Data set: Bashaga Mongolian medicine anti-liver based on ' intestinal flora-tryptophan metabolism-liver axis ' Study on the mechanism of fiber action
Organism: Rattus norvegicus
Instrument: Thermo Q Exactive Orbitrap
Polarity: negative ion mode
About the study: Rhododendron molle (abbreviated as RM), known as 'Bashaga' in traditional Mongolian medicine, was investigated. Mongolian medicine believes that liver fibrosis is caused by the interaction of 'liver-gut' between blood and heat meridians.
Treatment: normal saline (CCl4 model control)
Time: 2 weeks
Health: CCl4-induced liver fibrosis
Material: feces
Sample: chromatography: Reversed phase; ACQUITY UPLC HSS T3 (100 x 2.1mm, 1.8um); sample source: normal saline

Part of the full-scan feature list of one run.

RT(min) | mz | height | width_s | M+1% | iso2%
11.04 | 222.8403 | 3.4e5 | 70 | - | -
11.04 | 284.8411 | 2.0e5 | 47 | - | -
11.04 | 507.2726 | 5.0e4 | 21 | - | -
11.04 | 236.9494 | 3.9e4 | 21 | - | -
11.04 | 429.8194 | 3.8e4 | 43 | - | -
11.04 | 159.9853 | 2.3e4 | 28 | - | -
11.04 | 347.8608 | 2.1e4 | 13 | - | -
11.04 | 104.0240 | 1.8e4 | 38 | - | -
11.07 | 323.8131 | 1.3e5 | 43 | - | -
11.07 | 130.9277 | 8.1e4 | 13 | - | -
11.07 | 408.7909 | 8.1e4 | 17 | - | -
11.07 | 289.9021 | 7.8e4 | 30 | - | -
11.07 | 238.8352 | 7.2e4 | 40 | - | -
11.07 | 393.8431 | 5.2e4 | 19 | - | -
11.07 | 442.8667 | 5.0e4 | 38 | - | -
11.07 | 107.0237 | 2.3e4 | 15 | - | -
11.11 | 428.3171 | 2.4e5 | 9 | - | -
11.11 | 397.3324 | 1.6e5 | 11 | - | -
11.11 | 387.9346 | 8.5e4 | 62 | - | -
11.11 | 223.8404 | 8.0e4 | 43 | - | -
11.11 | 621.4729 | 6.8e4 | 13 | - | -
11.11 | 191.1070 | 6.1e4 | 11 | - | -
11.11 | 297.8883 | 4.6e4 | 30 | - | -
11.11 | 234.1577 | 1.9e4 | 36 | - | -
11.15 | 431.1895 | 2.7e5 | 9 | - | -
11.15 | 119.9457 | 2.4e5 | 81 | - | -
11.15 | 523.0709 | 2.3e5 | 9 | - | -
11.15 | 138.8889 | 2.2e5 | 30 | - | -
11.15 | 146.9206 | 2.2e5 | 19 | - | -
11.15 | 150.8885 | 1.8e5 | 49 | - | -
11.15 | 116.9238 | 1.6e5 | 25 | - | -
11.15 | 295.2278 | 1.5e5 | 9 | - | -
11.15 | 328.0522 | 1.4e5 | 13 | - | -
11.15 | 485.2826 | 1.4e5 | 41 | - | -
11.15 | 479.2835 | 1.4e5 | 36 | - | -
11.15 | 118.8984 | 1.4e5 | 23 | - | -
11.15 | 350.9282 | 1.4e5 | 57 | - | -
11.15 | 525.3253 | 1.3e5 | 13 | - | -
11.15 | 481.3324 | 1.0e5 | 9 | - | -
11.15 | 116.9316 | 1.0e5 | 55 | - | -
11.15 | 193.0862 | 1.0e5 | 45 | - | -
11.15 | 160.9345 | 1.0e5 | 9 | - | -
11.15 | 121.9428 | 1.0e5 | 57 | - | -
11.15 | 301.0332 | 9.1e4 | 6 | - | -
11.15 | 282.9407 | 8.2e4 | 51 | - | -
11.15 | 182.9185 | 7.5e4 | 9 | - | -
11.15 | 329.0281 | 7.2e4 | 13 | - | -
11.15 | 120.8954 | 7.2e4 | 9 | - | -
11.15 | 180.9995 | 6.6e4 | 23 | - | -
11.15 | 134.9352 | 6.2e4 | 36 | - | -
11.15 | 266.9848 | 5.7e4 | 13 | - | -
11.15 | 376.8769 | 2.7e4 | 23 | - | -
11.15 | 115.9271 | 2.5e4 | 13 | - | -
11.15 | 563.7986 | 2.2e4 | 21 | - | -
11.18 | 353.1637 | 3.1e5 | 6 | - | -
11.18 | 394.3323 | 3.1e5 | 13 | - | -
11.18 | 309.1742 | 2.4e5 | 13 | - | -
11.18 | 356.0474 | 1.5e5 | 9 | - | -
11.18 | 176.8424 | 1.5e5 | 11 | - | -
11.18 | 136.8975 | 1.4e5 | 30 | - | -
11.18 | 134.8879 | 1.1e5 | 13 | - | -
11.18 | 115.8858 | 9.8e4 | 53 | - | -
11.18 | 166.0218 | 9.7e4 | 11 | - | -
11.18 | 128.9273 | 6.8e4 | 11 | - | -
11.18 | 183.9335 | 3.8e4 | 17 | - | -
11.18 | 134.8512 | 2.6e4 | 32 | - | -
11.18 | 153.0045 | 2.3e4 | 15 | - | -
11.18 | 535.9073 | 2.3e4 | 13 | - | -
11.18 | 115.9331 | 2.2e4 | 30 | - | -
11.18 | 138.0185 | 2.1e4 | 43 | - | -
11.22 | 199.8043 | 9.8e4 | 21 | - | -
11.22 | 357.8895 | 6.9e4 | 38 | - | -
11.22 | 569.8110 | 6.5e4 | 13 | - | -
11.22 | 544.8354 | 5.3e4 | 11 | - | -
11.22 | 404.9248 | 3.9e4 | 45 | - | -
11.22 | 478.8207 | 3.9e4 | 15 | - | -
11.22 | 228.8534 | 3.7e4 | 13 | - | -
11.22 | 315.8783 | 3.6e4 | 38 | - | -
11.22 | 382.8658 | 2.3e4 | 30 | - | -
11.22 | 224.8265 | 2.0e4 | 13 | - | -
11.25 | 195.8102 | 1.7e5 | 11 | - | -
11.25 | 197.8072 | 1.6e5 | 9 | - | -
11.25 | 493.7685 | 5.3e4 | 45 | - | -
11.25 | 313.1743 | 5.1e4 | 11 | - | -
11.25 | 479.0812 | 4.7e4 | 32 | - | -
11.25 | 509.2940 | 4.5e4 | 11 | - | -
11.25 | 495.2786 | 2.7e4 | 17 | - | -
11.25 | 115.9056 | 2.3e4 | 36 | - | -
11.29 | 253.7937 | 1.5e5 | 11 | - | -
11.29 | 134.8999 | 8.5e4 | 21 | - | -
11.29 | 222.8293 | 5.7e4 | 49 | - | -
11.32 | 367.9182 | 1.1e5 | 58 | - | -
11.32 | 115.9524 | 1.1e5 | 17 | - | -
11.32 | 180.8412 | 9.1e4 | 36 | - | -
11.32 | 486.2859 | 5.3e4 | 15 | - | -
11.32 | 167.8357 | 3.7e4 | 30 | - | -
11.32 | 527.8457 | 2.9e4 | 23 | - | -
11.32 | 372.8610 | 2.1e4 | 32 | - | -
11.36 | 400.1480 | 3.0e5 | 6 | - | -
11.36 | 121.0282 | 2.7e5 | 49 | - | -
